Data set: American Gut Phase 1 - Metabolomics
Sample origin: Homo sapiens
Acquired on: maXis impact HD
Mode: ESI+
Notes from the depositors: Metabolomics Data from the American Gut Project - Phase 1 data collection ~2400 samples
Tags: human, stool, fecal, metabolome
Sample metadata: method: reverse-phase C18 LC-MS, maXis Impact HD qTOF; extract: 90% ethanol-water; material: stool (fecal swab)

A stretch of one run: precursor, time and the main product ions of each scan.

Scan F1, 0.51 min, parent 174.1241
87.0366 = 3
88.0921 = 5
97.0735 = 4
104.0710 = 4
113.0328 = 3
128.0722 = 8
128.1061 = 4
143.0843 = 6
174.1234 = 100

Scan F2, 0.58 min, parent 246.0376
84.0453 = 15
95.0609 = 7
99.0449 = 9
102.0554 = 7
118.0881 = 14
122.0567 = 5
126.0367 = 6
126.0603 = 6
130.1229 = 6
154.0845 = 4
156.0389 = 15
158.0900 = 7
163.0280 = 6
183.0313 = 6
183.0985 = 10
203.0554 = 8
206.0386 = 11
213.1265 = 6
228.0260 = 5
229.0801 = 5
234.1123 = 5
246.0394 = 100

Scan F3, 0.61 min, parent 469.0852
147.1100 = 9
148.0657 = 9
150.0556 = 9
162.0543 = 25
167.0847 = 5
172.9106 = 5
195.9199 = 9
202.0533 = 9
240.9134 = 6
243.0782 = 9
246.0375 = 100
247.0444 = 12
247.1325 = 16
249.9748 = 6
252.0810 = 8
265.1157 = 6
268.0320 = 6
277.1184 = 9
277.9763 = 8
281.1290 = 8
283.1013 = 8
294.9514 = 6
298.0266 = 8
314.0212 = 9
317.0202 = 8
321.1001 = 5
337.1270 = 5
374.9673 = 7
394.1726 = 7
425.2307 = 8
432.1033 = 7
440.0706 = 6
451.1931 = 6
453.2310 = 5
466.2010 = 6
467.1948 = 8

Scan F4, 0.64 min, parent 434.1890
127.0885 = 15
137.0583 = 7
145.0427 = 6
156.0542 = 6
159.0643 = 6
168.0008 = 5
183.1075 = 6
191.0770 = 7
199.0973 = 9
200.1598 = 8
201.0682 = 5
208.0320 = 10
209.0628 = 8
210.0131 = 7
210.0782 = 7
223.1580 = 5
227.0844 = 7
244.2029 = 7
246.0240 = 11
246.1264 = 8
253.0118 = 7
257.0865 = 6
270.0257 = 7
271.1624 = 6
274.1046 = 5
281.0256 = 4
293.1552 = 5
310.1383 = 5
316.1306 = 5
349.1447 = 7
370.0122 = 5
388.1944 = 6
407.0301 = 6
414.1599 = 7
416.1786 = 7
434.1895 = 100

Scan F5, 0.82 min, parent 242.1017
109.9708 = 5
116.0463 = 5
138.0589 = 7
162.9787 = 5
165.0567 = 5
170.0759 = 5
172.0772 = 10
177.1123 = 7
186.9740 = 5
195.1445 = 6
196.0653 = 4
198.0818 = 5
203.0193 = 8
215.1523 = 4
217.8787 = 4
224.0599 = 4
224.0935 = 7
242.0994 = 100

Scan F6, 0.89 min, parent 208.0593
99.0487 = 4
103.0399 = 16
128.0503 = 5
133.0877 = 4
146.0602 = 100
147.0620 = 11
163.0969 = 27
190.0517 = 14
191.0807 = 7

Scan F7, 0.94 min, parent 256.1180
85.0694 = 12
90.0551 = 7
126.0581 = 8
133.0862 = 7
140.9662 = 6
146.0122 = 8
153.0351 = 11
169.0227 = 8
175.0328 = 10
195.1291 = 6
202.0916 = 8
210.1053 = 7
213.9278 = 15
228.1776 = 9
238.1057 = 7
239.1554 = 8
254.1461 = 11
256.1199 = 100

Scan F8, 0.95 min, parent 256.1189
88.0158 = 7
109.0630 = 5
126.0575 = 13
163.0786 = 5
165.1435 = 8
182.0678 = 4
187.1679 = 7
210.0339 = 6
210.1119 = 20
211.1189 = 5
218.0530 = 5
236.9379 = 5
256.1197 = 100

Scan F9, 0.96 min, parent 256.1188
89.0610 = 5
122.0564 = 5
126.0566 = 35
127.0522 = 6
127.9959 = 8
142.0475 = 5
151.0709 = 4
156.0741 = 5
173.1320 = 7
174.1212 = 7
176.2229 = 5
193.0726 = 7
195.1157 = 6
197.0264 = 8
210.1115 = 10
211.1141 = 11
219.9284 = 5
221.1350 = 6
230.0691 = 5
239.1291 = 7
239.1483 = 8
239.2841 = 7
240.1555 = 5
243.1352 = 6
256.1192 = 100

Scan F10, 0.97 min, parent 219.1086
82.0593 = 15
90.0544 = 55
93.0707 = 11
119.0870 = 11
130.0525 = 38
130.0863 = 12
137.0402 = 12
146.0574 = 13
148.0599 = 48
167.0768 = 17
177.0462 = 8
184.8692 = 16
202.1082 = 14
214.9270 = 14
217.1062 = 100

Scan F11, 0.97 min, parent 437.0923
138.0552 = 8
145.0188 = 6
156.0777 = 9
172.9444 = 6
195.0377 = 6
223.0007 = 9
230.0429 = 100
231.0172 = 7
231.0430 = 6
232.0484 = 7
233.0731 = 12
237.0343 = 7
247.0373 = 8
250.0271 = 5
259.0636 = 7
271.1655 = 9
290.1192 = 7
300.0701 = 7
318.0251 = 6
335.1781 = 7
355.9930 = 7
357.1720 = 7
361.9324 = 10
364.1444 = 10
378.0285 = 6
380.9432 = 5
393.1115 = 5
394.9678 = 7
396.8869 = 6
402.1711 = 8
418.0474 = 8
421.1537 = 6
434.1978 = 7
435.1909 = 5

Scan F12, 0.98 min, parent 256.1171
111.0526 = 9
126.0575 = 16
134.0650 = 9
153.0634 = 8
163.0406 = 8
165.0323 = 10
179.0690 = 7
195.0370 = 7
198.0755 = 7
210.1123 = 22
211.1170 = 6
227.0497 = 9
237.1181 = 7
239.1344 = 6
256.1187 = 100
